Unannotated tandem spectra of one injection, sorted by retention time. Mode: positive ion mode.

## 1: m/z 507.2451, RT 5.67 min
[427.2993,100], [428.3052,31], [504.3208,20], [228.1178,9], [147.0726,9], [314.2756,8], [261.1350,8], [205.0005,7], [349.2536,7], [453.1719,6], [127.0728,6], [491.3743,6], [313.2242,6], [268.2598,6], [453.3275,5], [111.0644,5], [505.2740,5], [118.0836,5]

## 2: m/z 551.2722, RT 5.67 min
[471.3311,100], [314.2703,30], [472.3356,30], [427.2982,19], [549.3532,14], [428.3112,13], [548.3387,12], [272.8219,10], [121.0881,8], [549.3189,8], [145.0806,8], [343.2089,7], [491.2652,7], [473.3409,7], [472.2670,7], [479.2590,6], [188.1022,6], [450.3590,6]

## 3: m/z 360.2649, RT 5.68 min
[188.1270,100], [206.1390,12], [189.1323,7], [170.1203,4], [342.2643,2], [255.2411,2], [230.2130,2], [207.1389,2], [257.1508,2], [338.1695,1], [226.2187,1], [103.0869,1], [252.2318,1], [102.0568,1], [231.2070,1], [319.2368,1], [233.1709,1], [250.1096,1]

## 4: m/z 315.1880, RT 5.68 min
[187.1111,100], [188.1154,12], [171.0811,11], [269.1902,10], [213.1275,8], [199.1101,7], [209.1305,6], [227.1400,6], [210.1318,4], [159.1154,3], [200.1185,3], [157.0683,3], [226.1338,3], [172.0803,3], [201.1292,3], [270.1903,2], [147.0811,2], [214.1346,2]

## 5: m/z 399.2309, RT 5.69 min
[319.2831,100], [151.0951,53], [320.2881,10], [113.1333,6], [133.0844,5], [319.3761,4], [217.0797,4], [85.1001,4], [319.2180,3], [99.1136,3], [319.3353,3], [263.2388,3], [151.1488,3], [380.3178,3], [127.1519,3], [107.0705,3], [124.9904,2], [231.0549,2]

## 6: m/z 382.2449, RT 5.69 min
[341.2005,100], [320.2248,42], [321.2380,38], [343.2146,36], [342.2177,31], [187.1137,29], [314.2636,28], [173.1563,27], [353.2528,24], [190.1458,21], [273.2191,19], [321.2880,18], [359.2149,15], [272.8729,14], [104.8804,8], [367.6769,5]

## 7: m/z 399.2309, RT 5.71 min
[319.2854,100], [151.0972,55], [320.2867,17], [133.0861,7], [152.0989,3], [113.1321,3], [83.0852,3], [89.0598,2], [100.1217,2], [339.1999,2], [213.2212,2], [217.0793,2], [85.0957,2], [169.1947,2], [123.0802,2], [97.0990,1], [285.1221,1], [203.1763,1]

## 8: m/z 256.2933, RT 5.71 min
[237.1857,100], [214.2551,74], [229.1841,66], [239.1496,41]

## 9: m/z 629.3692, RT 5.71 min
[315.1939,100], [547.3834,43], [548.3895,14], [319.2303,13], [316.1986,12], [187.1097,6], [503.3525,6], [317.2089,6], [342.2706,4], [341.2600,4], [221.1355,4], [133.0813,3], [549.3857,3], [188.1209,3], [147.1125,3], [271.2088,3], [275.2637,3], [89.0600,2]

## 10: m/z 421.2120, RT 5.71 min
[341.2663,100], [342.2719,15], [129.0904,4], [317.1909,3], [145.1066,3], [363.3137,2], [419.2382,2], [299.1634,2], [358.2065,2], [300.1929,2], [343.2245,2], [203.1435,2], [298.2520,2], [129.1161,2], [339.2491,2], [337.2395,2], [379.1208,2], [187.1120,1]

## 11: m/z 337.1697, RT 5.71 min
[271.2036,100], [272.2097,78], [261.1512,74], [255.2150,68], [159.1148,60], [335.2635,55], [189.1340,53], [319.2905,52], [289.2100,51], [135.1160,47], [187.1132,47], [318.2191,34], [319.3128,33], [193.1618,31], [202.0961,26], [300.2023,15], [177.1091,14], [319.2201,11]

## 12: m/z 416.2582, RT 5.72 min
[319.2848,100], [320.2870,32], [151.0963,21], [336.3109,18], [133.0861,10], [333.1461,7], [99.1191,6], [252.2424,6], [109.0986,6], [107.0875,5], [201.1657,5], [221.1469,5], [89.0662,5], [321.2861,5], [197.1717,5], [224.1721,4], [397.2944,4], [231.0527,4]

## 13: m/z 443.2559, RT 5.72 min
[363.3111,100], [195.1231,46], [364.3159,26], [381.1622,18], [361.3004,13], [133.0859,10], [301.2037,7], [365.3189,7], [362.3019,5], [404.1808,5], [89.0614,5], [239.1720,4], [151.1003,4], [363.3696,4], [288.2221,3], [137.0972,3], [125.0966,3], [177.1162,3]

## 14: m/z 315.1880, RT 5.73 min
[187.1113,100], [213.1288,23], [188.1156,22], [271.2072,21], [241.1945,18], [147.1228,18], [269.1996,16], [215.1410,15], [296.2924,13], [163.1122,12], [233.1200,11], [167.1082,10], [253.2230,9], [307.0583,8], [141.0859,8], [109.0975,7], [251.1733,7], [256.2310,7]

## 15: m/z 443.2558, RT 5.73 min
[363.3087,100], [195.1214,32], [364.3180,26], [381.1635,11], [399.1701,9], [361.2947,6], [89.0590,6], [239.1655,5], [133.0854,4], [177.1188,4], [175.0540,4], [195.1560,4], [169.0210,3], [257.2458,3], [136.1167,3], [441.3315,3], [189.1771,3], [119.0848,3]

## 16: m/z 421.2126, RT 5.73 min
[341.2667,100], [342.2700,13], [373.2357,3], [317.1773,3], [397.1352,2], [387.6671,2], [341.1420,2], [135.0995,2], [341.3539,1], [355.2591,1], [173.1551,1], [362.7472,1], [212.2335,1], [295.1910,1], [133.0854,1], [370.2404,1], [381.1750,1], [115.1100,1]

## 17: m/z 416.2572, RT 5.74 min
[319.2865,100], [320.2858,19], [151.0968,15], [133.0656,7], [336.3194,7], [133.0829,7], [281.1443,5], [169.2018,5], [414.3057,4], [337.3129,4], [85.1011,4], [201.1476,4], [321.2786,3], [152.1014,3], [231.0338,3], [397.3212,3], [409.1708,2], [322.1057,2]

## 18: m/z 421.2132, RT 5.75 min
[341.2672,100], [342.2727,14], [343.2724,3], [202.1656,2], [89.0597,2], [113.1311,2], [131.1043,2], [320.2954,1], [375.3047,1], [183.0452,1], [401.2641,1], [377.2099,1], [299.1729,1], [173.1536,1], [373.2482,1], [295.2441,1], [381.1403,1], [324.0195,1]

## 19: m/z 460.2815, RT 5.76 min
[363.3116,100], [364.3161,28], [380.3381,27], [195.1232,17], [319.2857,16], [89.0586,7], [379.1276,7], [133.0856,6], [196.1301,6], [151.0952,5], [399.2413,5], [299.1634,4], [317.1826,4], [107.0862,4], [177.1112,4], [365.3167,3], [320.2864,3], [133.0634,3]

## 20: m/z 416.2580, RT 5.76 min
[319.2829,100], [336.3154,25], [151.0962,18], [320.2882,18], [133.0854,17], [133.0639,11], [275.2366,7], [113.0656,7], [205.1657,7], [319.3417,7], [231.0620,7], [225.0878,6], [337.3106,6], [131.0739,6], [281.1462,6], [319.7036,5], [99.1155,5], [400.3305,5]

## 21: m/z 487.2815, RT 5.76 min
[407.3366,100], [408.3637,35], [239.1470,20], [133.0846,11], [363.3089,10], [409.3720,8], [410.3783,8], [89.0617,6], [485.3362,5], [240.1500,5], [113.1349,4], [221.1417,4], [425.3055,4], [365.1453,3], [359.1999,3], [319.2899,3], [103.0751,3], [405.3169,3]

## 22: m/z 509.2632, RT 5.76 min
[429.3176,100], [430.3242,24], [385.2925,16], [427.3018,6], [431.3298,4], [428.2967,2], [386.2975,1], [466.2458,1]

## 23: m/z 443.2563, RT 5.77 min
[363.3100,100], [364.3137,21], [195.1219,21], [133.0883,6], [365.3177,4], [89.0598,3], [381.1677,3], [177.1128,2], [382.1650,2], [363.1577,2], [404.1731,2], [113.1305,1], [196.1254,1], [85.1020,1], [124.9903,1]

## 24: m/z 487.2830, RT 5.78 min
[407.3387,100], [408.3634,30], [239.1465,18], [195.1204,8], [405.3209,7], [409.3466,6], [425.1838,6], [221.1420,6], [407.2795,6], [241.1531,5], [240.1504,5], [409.4089,4], [364.3441,4], [196.1226,4], [370.2723,3], [381.1641,3], [425.2698,3], [133.0878,3]

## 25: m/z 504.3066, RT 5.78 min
[407.3351,100], [424.3597,82], [408.3424,38], [425.3673,28], [133.0867,26], [177.1110,25], [363.3133,20], [427.3043,16], [239.1478,12], [205.1403,9], [195.1270,8], [89.0602,8], [422.3414,7], [504.3000,7], [409.3420,5], [196.1255,5], [344.1873,5], [487.2835,4]

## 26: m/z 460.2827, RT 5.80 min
[363.3106,100], [364.3146,28], [195.1213,24], [380.3407,16], [133.0863,7], [364.3551,6], [319.2874,6], [299.1727,5], [379.1213,5], [457.7911,3], [177.1117,3], [187.1013,3], [263.1868,3], [133.1267,3], [275.0804,3], [113.1325,3], [137.0954,3], [101.0592,3]

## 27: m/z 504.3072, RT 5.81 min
[407.3386,100], [424.3630,87], [408.3397,25], [363.3072,19], [239.1480,12], [425.3624,10], [177.1169,7], [134.0899,7], [89.0578,6], [364.3164,5], [195.1242,5], [221.1378,5], [133.0857,5], [409.3397,4], [177.0200,4], [369.1324,3], [421.2125,3], [457.3311,3]

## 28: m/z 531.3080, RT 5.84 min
[451.3624,100], [452.3871,35], [283.1744,17], [408.3730,7], [453.3931,6], [89.0592,4], [453.4254,4], [257.2491,4], [239.1569,4], [196.0890,3], [169.1917,3], [195.1264,3], [284.1819,3], [202.1208,3], [91.0989,3], [132.0748,2], [133.0850,2], [177.1109,2]

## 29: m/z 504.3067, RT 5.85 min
[407.3366,100], [424.3648,79], [425.3653,24], [408.3392,16], [239.1512,14], [133.0882,10], [177.1120,6], [113.1322,5], [363.3147,5], [195.1217,4], [97.1017,4], [364.3331,4], [406.2231,3], [426.3617,3], [409.3446,3], [409.3837,3], [251.1822,3], [274.1760,3]

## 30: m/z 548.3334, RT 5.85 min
[468.3893,100], [451.3627,35], [469.3929,25], [452.3645,12], [133.0859,9], [283.1758,7], [407.3362,5], [470.3960,4], [177.1130,4], [453.3740,3], [113.1320,3], [471.3278,2], [239.1474,2], [178.1152,2], [257.2546,2], [466.3791,2], [195.1212,2], [301.2815,2]

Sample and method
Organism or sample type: Homo sapiens
Mass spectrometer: maXis
Study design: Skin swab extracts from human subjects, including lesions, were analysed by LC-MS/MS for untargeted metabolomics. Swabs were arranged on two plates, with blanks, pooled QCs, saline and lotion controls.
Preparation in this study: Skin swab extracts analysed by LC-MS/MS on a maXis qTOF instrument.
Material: skin swab extract
Study: skin swabs
